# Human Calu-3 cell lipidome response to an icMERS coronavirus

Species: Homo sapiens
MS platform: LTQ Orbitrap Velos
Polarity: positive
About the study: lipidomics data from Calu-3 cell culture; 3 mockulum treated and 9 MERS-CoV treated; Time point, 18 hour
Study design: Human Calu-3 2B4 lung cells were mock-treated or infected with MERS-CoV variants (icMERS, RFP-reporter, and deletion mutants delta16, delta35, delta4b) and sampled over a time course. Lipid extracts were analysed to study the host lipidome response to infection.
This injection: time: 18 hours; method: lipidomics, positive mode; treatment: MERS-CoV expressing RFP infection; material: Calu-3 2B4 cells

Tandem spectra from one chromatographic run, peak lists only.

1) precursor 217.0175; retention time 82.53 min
mz,intensity
108.955,36
115.020,43
121.087,39
155.020,276
156.044,29
157.007,999
157.972,87
173.055,406
174.205,25
175.050,190
176.006,25
189.128,75
198.176,28
199.061,387

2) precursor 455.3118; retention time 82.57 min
mz,intensity
315.187,290
325.258,164
329.308,270
359.035,154
370.211,193
371.124,185
373.075,402
381.327,191
395.226,506
397.334,319
419.378,156
436.376,163
437.392,999
438.389,378

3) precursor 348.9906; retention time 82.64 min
mz,intensity
187.095,94
195.161,101
233.132,93
247.121,193
266.989,193
285.165,87
289.238,451
290.293,86
291.217,102
305.273,123
307.247,211
321.315,84
331.289,999
332.233,272

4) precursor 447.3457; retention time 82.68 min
mz,intensity
83.014,26
85.019,295
99.025,230
141.063,814
148.919,139
166.917,24
287.186,24
289.067,999
307.158,415
387.164,22
389.113,26
429.343,72
430.406,24
431.181,17

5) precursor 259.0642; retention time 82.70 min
mz,intensity
156.995,399
177.130,198
185.018,85
189.164,80
199.166,207
201.013,90
203.198,179
215.272,102
216.190,107
216.994,999
231.245,75
240.291,165
241.210,827
242.060,182

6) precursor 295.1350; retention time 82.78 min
mz,intensity
123.010,91
179.091,145
193.135,55
221.174,61
235.220,288
237.061,260
249.267,68
251.154,59
252.306,70
253.228,67
259.167,160
276.347,127
277.198,999
278.260,106

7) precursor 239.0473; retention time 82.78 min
mz,intensity
116.968,419
117.971,155
134.979,33
138.001,259
156.011,25
162.001,132
179.027,409
180.011,20
180.995,176
182.154,58
195.036,442
196.040,999
197.041,316
222.186,27

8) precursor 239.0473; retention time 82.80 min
mz,intensity
124.108,16
132.938,17
138.055,15
151.052,15
178.928,599
181.011,63
182.030,67
193.134,19
194.962,565
195.981,999
196.973,261
220.146,37
221.139,209
222.225,59

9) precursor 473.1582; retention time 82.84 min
mz,intensity
95.086,49
103.075,82
104.992,165
109.101,44
116.968,207
123.041,56
195.036,999
237.083,282
296.944,85
305.094,120
320.966,70
361.157,558
363.173,52
417.219,660

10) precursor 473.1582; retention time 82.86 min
mz,intensity
195.009,123
237.020,999
287.236,48
291.145,54
385.221,51
391.267,60
412.183,56
413.233,151
415.189,109
417.261,815
437.368,52
454.393,98
455.374,259
456.393,118

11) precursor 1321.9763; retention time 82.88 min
mz,intensity
1010.017,240
1034.006,204
1188.282,209
1232.857,261
1237.092,211
1240.541,193
1261.585,176
1262.437,691
1288.331,170
1291.623,209
1294.402,170
1300.542,172
1303.378,415
1304.535,999

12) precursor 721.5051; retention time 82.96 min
mz,intensity
184.067,98
397.342,160
465.434,119
614.907,102
621.212,101
636.625,108
639.434,149
661.335,999
662.360,101
663.348,231
685.663,147
702.753,253
703.774,880
704.736,138

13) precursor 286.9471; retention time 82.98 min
mz,intensity
104.992,999
160.976,13
177.067,102
205.044,13
222.873,11

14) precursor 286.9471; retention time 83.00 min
mz,intensity
104.949,999
177.107,82
205.052,139
212.088,83
227.113,124
229.045,257
231.140,64
243.165,66
244.176,63
245.077,101
251.302,79
268.247,162
269.255,279
270.235,169

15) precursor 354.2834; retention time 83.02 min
mz,intensity
103.027,999
175.071,452
223.053,11
252.218,11
267.010,12
269.049,26
272.094,12
280.214,11
294.300,58
296.300,22
312.251,15
319.370,15
336.267,197
337.273,311

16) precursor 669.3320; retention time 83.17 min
mz,intensity
283.335,850
284.337,146
295.303,513
311.294,999
340.072,156
581.153,137
584.356,260
609.563,526
611.104,973
611.998,245
633.480,134
650.838,555
651.664,893
652.441,508

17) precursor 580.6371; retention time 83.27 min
mz,intensity
268.204,60
296.335,174
297.258,60
324.379,160
353.421,53
495.260,61
496.279,61
499.315,67
520.520,72
521.373,148
522.407,75
545.660,46
562.673,999
563.705,716

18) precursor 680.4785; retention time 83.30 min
mz,intensity
595.336,278
603.255,124
606.611,91
619.639,157
620.498,330
621.367,92
622.515,512
623.583,217
624.509,238
638.748,96
644.542,104
645.652,176
662.423,999
663.467,675

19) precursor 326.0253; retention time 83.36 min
mz,intensity
98.984,190
153.070,40
163.034,30
216.988,32
223.995,242
224.979,554
229.101,33
233.036,92
249.974,125
251.046,32
266.006,155
266.987,999
267.011,179
267.994,68

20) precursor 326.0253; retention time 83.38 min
mz,intensity
137.099,99
175.003,107
197.146,145
245.026,144
250.990,507
253.206,91
265.896,190
267.119,999
268.157,78
269.201,127
285.227,101
308.247,298
309.242,504
310.321,75

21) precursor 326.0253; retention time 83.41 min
mz,intensity
181.024,11
222.994,23
223.978,49
224.979,197
233.165,11
248.973,13
265.005,35
266.006,457
266.989,999

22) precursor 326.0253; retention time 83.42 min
mz,intensity
180.941,91
193.001,68
233.115,71
241.082,82
251.239,75
263.281,106
265.162,194
265.984,999
267.012,274
284.135,88
289.270,98
307.218,787
308.210,495
309.257,155

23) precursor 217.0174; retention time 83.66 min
mz,intensity
59.087,88
115.111,84
155.135,285
157.118,999
158.141,99
159.149,48
173.109,321
174.174,67
175.055,201
175.978,71
189.186,63
198.162,58
199.161,350
200.172,49

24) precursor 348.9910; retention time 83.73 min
mz,intensity
95.085,599
104.992,999
109.101,533
123.081,486
142.939,306
149.133,410
163.149,358
180.927,291
184.986,887
234.847,254
242.789,272
289.137,320
291.155,421
334.916,328

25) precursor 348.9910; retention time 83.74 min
mz,intensity
187.161,119
195.103,138
209.202,113
219.214,115
267.046,322
288.224,130
289.228,388
291.292,388
303.322,117
307.271,125
321.334,126
330.302,363
331.351,999
340.243,172

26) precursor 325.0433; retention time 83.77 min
mz,intensity
181.017,102
193.073,70
237.252,96
243.172,86
251.163,78
263.286,71
265.079,682
266.032,123
267.173,189
279.270,82
289.353,128
306.286,318
307.258,999
308.317,68

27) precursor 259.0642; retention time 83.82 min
mz,intensity
156.907,369
174.161,58
177.024,63
185.148,99
197.940,63
199.130,210
200.066,76
201.129,88
213.214,49
215.068,90
217.111,999
240.261,64
241.240,408
242.226,226

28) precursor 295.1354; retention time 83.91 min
mz,intensity
137.013,52
179.019,148
207.257,89
221.173,70
234.230,72
235.101,201
236.968,310
248.938,92
253.149,101
259.288,149
267.271,76
276.258,66
277.196,999
278.236,164

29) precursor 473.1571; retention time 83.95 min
mz,intensity
103.075,93
104.992,107
116.968,51
120.887,32
195.036,786
224.809,35
237.083,575
287.854,32
291.063,31
296.942,46
325.160,42
361.158,286
385.219,68
417.219,999

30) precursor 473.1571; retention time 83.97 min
mz,intensity
195.000,117
237.015,999
289.048,49
290.797,42
385.375,34
391.131,55
413.336,128
415.301,137
417.267,772
430.860,60
437.434,38
454.416,132
455.433,325
456.484,73

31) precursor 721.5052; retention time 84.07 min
mz,intensity
485.483,113
575.504,105
636.054,181
637.201,183
639.425,209
647.678,121
660.604,198
661.562,535
662.753,239
663.646,199
685.738,122
702.600,233
703.596,999
704.340,216

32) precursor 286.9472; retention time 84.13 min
mz,intensity
104.990,999
128.945,49
177.142,51
204.915,130
225.024,59
227.090,139
229.037,168
241.196,59
244.099,98
245.227,58
251.195,54
268.226,213
269.186,226
270.174,89

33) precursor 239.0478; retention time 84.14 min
mz,intensity
116.968,399
117.971,180
134.979,32
138.001,323
156.012,27
162.001,153
179.027,531
180.011,33
180.995,227
182.154,79
195.036,474
196.040,999
197.041,400
222.186,30

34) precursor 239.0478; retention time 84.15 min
mz,intensity
123.990,31
133.053,34
177.087,33
178.164,45
178.978,684
181.101,34
182.200,57
193.197,30
195.000,450
196.008,999
197.010,290
220.177,26
221.168,298
222.138,88

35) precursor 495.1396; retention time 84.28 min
mz,intensity
217.019,13
259.065,999
383.141,96
439.203,409

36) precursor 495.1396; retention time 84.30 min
mz,intensity
259.096,999
313.297,17
383.215,50
413.360,84
421.394,17
433.499,27
435.179,115
436.469,20
437.262,62
439.276,804
459.524,36
476.527,121
477.467,167
478.563,39

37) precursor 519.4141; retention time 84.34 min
mz,intensity
401.107,75
434.131,120
437.250,136
445.317,125
447.418,79
457.433,71
459.249,431
460.348,82
461.341,387
462.328,111
483.473,100
501.433,999
502.360,311
510.834,87

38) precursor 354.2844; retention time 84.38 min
mz,intensity
87.112,14
103.003,999
175.033,467
196.149,13
221.995,14
269.062,14
272.147,14
282.265,15
294.204,37
295.258,16
296.255,36
308.285,25
336.300,178
337.217,231

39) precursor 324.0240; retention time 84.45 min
mz,intensity
178.953,242
235.228,171
247.158,113
249.225,111
263.169,240
264.021,446
265.045,310
266.125,112
277.195,130
281.119,170
282.176,109
305.267,647
306.238,999
307.257,368

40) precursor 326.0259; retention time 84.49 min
mz,intensity
98.984,195
153.070,51
163.035,32
183.023,35
197.078,33
216.989,40
223.995,238
224.979,615
233.037,76
249.974,102
266.005,170
266.987,999
267.012,171
267.994,51

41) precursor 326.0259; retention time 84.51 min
mz,intensity
183.038,84
196.995,128
220.829,105
245.014,121
250.970,568
253.103,124
266.177,104
267.020,999
269.142,76
285.216,164
291.214,111
308.366,272
309.221,541
310.244,112

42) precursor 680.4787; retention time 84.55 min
mz,intensity
535.000,83
594.984,83
595.862,187
598.402,81
599.341,86
603.574,92
620.487,361
621.563,186
622.594,202
624.553,243
634.778,74
644.695,74
662.592,999
663.612,388

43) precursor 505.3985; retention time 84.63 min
mz,intensity
411.332,76
420.208,68
421.205,92
423.145,127
445.256,231
446.227,106
447.297,120
448.148,59
459.411,83
461.359,66
477.456,56
487.401,999
488.344,222
496.900,163

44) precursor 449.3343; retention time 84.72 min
mz,intensity
104.992,724
122.861,332
149.023,999
161.017,476
163.837,316
179.027,759
191.820,362
266.987,497
321.014,369
341.355,395
389.230,362
431.426,478

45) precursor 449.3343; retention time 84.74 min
mz,intensity
141.103,182
142.061,158
289.331,96
290.213,184
291.222,191
308.179,174
309.198,203
361.316,87
367.096,186
389.243,409
391.389,172
413.469,130
431.352,999
432.451,169

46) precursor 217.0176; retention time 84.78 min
mz,intensity
111.117,55
114.071,52
115.081,130
119.148,51
130.135,31
155.175,348
157.048,999
158.037,177
173.101,259
174.996,180
175.999,36
181.083,41
189.098,46
199.137,380

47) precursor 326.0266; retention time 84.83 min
mz,intensity
222.994,32
223.978,84
224.979,344
233.164,13
248.974,16
265.005,28
266.006,399
266.990,999
267.116,10

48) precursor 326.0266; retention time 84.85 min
mz,intensity
137.029,102
181.053,94
263.290,104
265.244,282
265.989,999
267.051,329
268.139,164
269.200,131
280.295,90
284.101,159
290.209,91
307.232,742
308.307,610
309.201,302

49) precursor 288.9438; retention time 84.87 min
mz,intensity
104.992,999
106.086,333
107.090,13
144.941,18
172.972,135
174.914,63
206.953,24
227.201,134
229.034,39
231.097,14
271.166,15
271.241,11

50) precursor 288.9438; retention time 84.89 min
mz,intensity
88.087,96
104.900,822
106.093,999
219.193,80
227.074,419
228.085,127
228.991,312
231.006,165
243.218,109
246.066,98
261.310,102
270.260,231
271.182,575
272.294,96

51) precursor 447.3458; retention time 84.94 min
mz,intensity
83.110,29
85.046,297
99.040,242
141.029,918
148.952,143
166.934,24
289.095,999
307.172,420
387.316,23
389.081,23
429.419,85
430.426,17
431.142,34

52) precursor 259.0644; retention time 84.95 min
mz,intensity
115.016,87
126.080,65
156.834,345
161.056,81
177.020,125
199.117,205
203.085,156
214.979,114
216.130,159
217.076,999
217.962,104
240.305,102
241.208,379
242.219,366

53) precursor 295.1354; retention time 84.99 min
mz,intensity
95.110,48
123.089,55
159.100,71
178.975,133
207.197,85
221.190,59
235.129,227
237.102,397
249.231,106
253.156,115
259.295,106
276.247,107
277.136,999
278.169,161

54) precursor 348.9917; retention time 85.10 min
mz,intensity
123.041,100
209.171,85
219.175,70
261.090,114
267.063,117
288.293,71
289.158,349
291.251,315
302.299,76
305.233,94
313.272,138
330.341,367
331.241,999
332.329,83

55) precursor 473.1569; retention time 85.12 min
mz,intensity
103.075,132
104.992,169
122.845,34
195.036,760
219.212,35
237.083,592
255.120,44
257.184,35
267.120,39
269.141,35
296.944,40
331.175,52
361.157,305
417.220,999

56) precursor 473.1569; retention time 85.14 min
mz,intensity
195.058,96
237.063,999
239.101,39
361.244,55
385.348,41
388.179,62
391.191,87
399.297,40
413.301,126
415.320,100
417.295,824
454.480,105
455.395,243
456.393,61

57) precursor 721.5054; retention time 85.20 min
mz,intensity
184.124,130
635.608,129
636.331,138
637.299,138
639.304,244
643.746,126
660.732,403
661.537,999
662.836,175
663.805,227
685.676,138
702.800,507
703.713,833
704.804,486

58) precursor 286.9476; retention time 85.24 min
mz,intensity
104.992,999
177.068,109
204.958,13
205.046,12
208.034,13

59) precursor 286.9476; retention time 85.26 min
mz,intensity
104.926,999
137.034,40
204.095,33
205.185,88
213.124,48
226.252,78
227.112,79
229.075,167
243.173,42
244.069,75
245.061,85
268.195,118
269.161,394
270.214,71

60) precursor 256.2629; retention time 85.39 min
mz,intensity
130.104,39
182.044,76
186.153,43
195.149,65
196.155,291
198.155,136
199.197,95
210.133,93
214.088,102
220.237,165
221.232,223
238.211,999
239.208,573
240.226,48

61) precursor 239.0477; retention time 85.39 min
mz,intensity
116.968,783
117.971,325
134.979,41
138.001,440
138.985,44
162.001,178
179.027,352
180.012,39
180.995,248
182.154,96
195.036,455
196.040,999
197.041,346
222.186,40

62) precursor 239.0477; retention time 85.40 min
mz,intensity
109.077,18
133.040,32
177.991,31
178.958,565
180.030,25
181.034,44
182.129,58
193.185,31
194.971,529
195.966,999
197.072,248
220.131,32
221.131,218
222.168,48

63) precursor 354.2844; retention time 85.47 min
mz,intensity
103.004,999
175.131,597
267.155,22
269.163,21
294.184,56
295.149,36
296.257,35
297.137,23
312.190,29
313.153,18
318.393,26
335.179,18
336.305,215
337.247,297

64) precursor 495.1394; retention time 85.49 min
mz,intensity
104.992,10
217.018,10
259.065,999
383.141,102
439.203,419

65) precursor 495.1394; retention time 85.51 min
mz,intensity
259.057,999
383.234,50
393.301,19
413.413,60
433.420,31
434.509,41
435.407,104
437.398,29
439.257,698
449.529,18
453.416,17
476.466,74
477.467,211
478.466,26

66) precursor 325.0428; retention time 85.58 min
mz,intensity
181.087,103
193.145,84
237.202,69
243.042,75
263.905,139
265.076,656
266.072,113
267.131,182
279.137,125
283.238,104
289.291,166
306.263,326
307.308,999
308.299,80

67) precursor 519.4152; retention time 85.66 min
mz,intensity
401.256,53
434.156,76
435.114,101
437.261,124
441.465,63
445.481,105
459.294,381
460.303,117
461.333,312
477.448,66
483.582,147
501.461,999
502.454,178
510.435,56

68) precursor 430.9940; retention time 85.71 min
mz,intensity
98.984,999
104.992,352
129.081,20
153.025,19
208.953,374
210.951,201
225.228,23
309.056,20
311.295,550
312.297,133
316.924,49
320.920,53
343.016,75
357.783,18

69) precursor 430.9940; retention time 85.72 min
mz,intensity
208.965,107
237.107,146
311.297,999
312.387,344
318.951,364
320.894,684
343.164,176
349.049,287
371.117,247
372.103,104
373.152,199
395.403,99
412.399,275
413.368,647

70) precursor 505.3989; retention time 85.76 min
mz,intensity
418.476,57
419.724,78
420.435,83
423.129,198
443.496,106
444.942,91
447.364,179
461.478,89
469.511,110
486.650,108
487.526,999
488.445,369
496.773,279
497.484,128

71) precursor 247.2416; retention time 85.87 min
mz,intensity
95.077,152
121.143,152
123.070,139
135.032,347
137.111,114
149.089,452
163.080,303
165.202,165
177.059,193
186.945,696
188.933,101
191.167,135
204.990,999
229.138,266

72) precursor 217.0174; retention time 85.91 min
mz,intensity
110.965,37
114.080,54
135.104,51
147.132,69
155.070,244
156.195,107
157.043,999
157.867,137
173.063,430
175.148,112
176.003,60
189.111,44
198.241,148
199.157,532

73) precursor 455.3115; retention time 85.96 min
mz,intensity
267.194,123
315.262,201
325.157,152
329.244,177
359.057,104
367.280,114
370.109,145
371.246,148
372.997,463
381.238,121
395.255,377
397.313,262
437.359,999
438.388,156

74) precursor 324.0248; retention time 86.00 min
mz,intensity
138.000,12
179.027,37
205.973,10
222.977,199
239.000,72
263.124,15
264.004,460
264.987,999
265.085,12
306.170,12

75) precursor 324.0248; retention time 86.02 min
mz,intensity
123.065,113
179.066,161
180.068,100
239.087,122
264.109,416
265.102,377
266.242,89
278.262,89
280.207,93
282.183,151
289.148,89
305.240,737
306.197,999
307.234,498

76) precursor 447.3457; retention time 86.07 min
mz,intensity
83.012,20
85.009,278
98.999,219
140.966,878
148.911,131
166.919,23
286.804,20
287.741,17
289.093,999
307.116,452
387.115,29
389.174,15
429.331,74
431.141,27

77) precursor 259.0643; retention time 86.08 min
mz,intensity
156.903,264
176.925,95
185.116,115
199.106,200
200.038,95
201.135,150
214.113,136
215.161,129
215.972,89
216.985,999
231.215,86
240.122,247
241.217,597
242.147,245

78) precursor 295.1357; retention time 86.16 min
mz,intensity
123.041,55
137.082,62
177.152,70
179.003,154
207.108,112
221.128,87
235.103,329
237.040,494
249.112,80
251.189,65
253.188,107
259.238,133
277.276,999
278.284,230

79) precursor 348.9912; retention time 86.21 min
mz,intensity
187.003,104
233.139,70
247.235,70
261.221,84
267.078,139
288.205,64
289.164,306
291.113,266
303.256,83
305.328,80
313.346,152
331.258,999
332.297,156
340.284,148

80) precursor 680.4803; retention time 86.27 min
mz,intensity
568.432,172
595.274,333
598.240,223
620.405,406
621.254,205
622.453,447
623.484,210
624.559,636
636.668,121
638.484,134
645.568,128
661.936,356
662.720,999
663.555,691

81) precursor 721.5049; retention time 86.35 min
mz,intensity
184.068,174
485.492,146
559.712,115
575.254,139
636.265,230
639.407,267
660.782,182
661.549,634
662.675,221
663.613,302
685.770,120
702.843,306
703.643,999
704.577,294

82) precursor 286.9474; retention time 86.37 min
mz,intensity
104.992,999
160.978,12
177.067,103
204.859,11
204.956,16
205.045,26
208.031,11
269.186,12

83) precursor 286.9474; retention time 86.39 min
mz,intensity
104.952,999
197.185,37
205.008,98
213.028,39
226.153,69
227.233,136
228.111,38
229.096,184
243.190,52
244.219,57
245.155,131
259.270,50
269.203,257
270.240,67

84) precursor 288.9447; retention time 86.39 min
mz,intensity
104.992,999
106.086,320
116.909,16
144.941,13
172.972,102
174.915,81
206.953,26
206.977,11
222.871,15
227.201,141
228.204,18
229.034,53
270.243,18
271.173,12

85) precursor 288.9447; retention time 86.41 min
mz,intensity
88.038,402
104.907,807
106.042,999
107.122,91
207.036,88
227.183,549
228.182,82
228.976,172
230.995,172
246.169,90
253.191,72
270.121,122
271.146,629
271.842,72

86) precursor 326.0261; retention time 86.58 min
mz,intensity
222.994,35
223.979,84
224.979,331
233.165,17
248.974,14
265.005,33
266.006,395
266.990,999
267.117,11

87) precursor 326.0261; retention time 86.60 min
mz,intensity
181.045,152
223.193,80
244.055,129
251.044,175
265.115,136
265.964,999
267.130,379
280.105,91
283.106,104
284.276,97
290.260,161
307.196,650
308.195,726
309.179,304

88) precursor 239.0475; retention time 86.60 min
mz,intensity
116.968,425
117.971,182
134.978,30
138.001,271
156.011,27
162.001,128
179.027,396
180.012,22
180.995,193
182.154,58
195.036,441
196.040,999
197.041,347
222.186,25

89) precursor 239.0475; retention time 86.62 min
mz,intensity
124.104,19
133.078,53
138.075,30
178.061,26
179.043,641
180.202,29
182.195,82
193.248,51
194.993,451
196.026,999
197.028,327
220.239,50
221.183,281
222.167,81

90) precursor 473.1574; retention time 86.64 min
mz,intensity
103.075,100
104.992,137
116.968,94
181.083,49
195.036,738
220.159,39
227.039,38
237.083,512
296.944,50
320.965,46
361.157,327
399.204,52
417.219,999
442.786,38

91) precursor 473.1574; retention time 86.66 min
mz,intensity
103.116,29
195.024,75
236.988,999
366.905,41
385.303,38
388.143,63
391.173,68
413.266,126
415.229,88
417.197,767
429.301,42
437.271,46
455.496,317
456.432,79
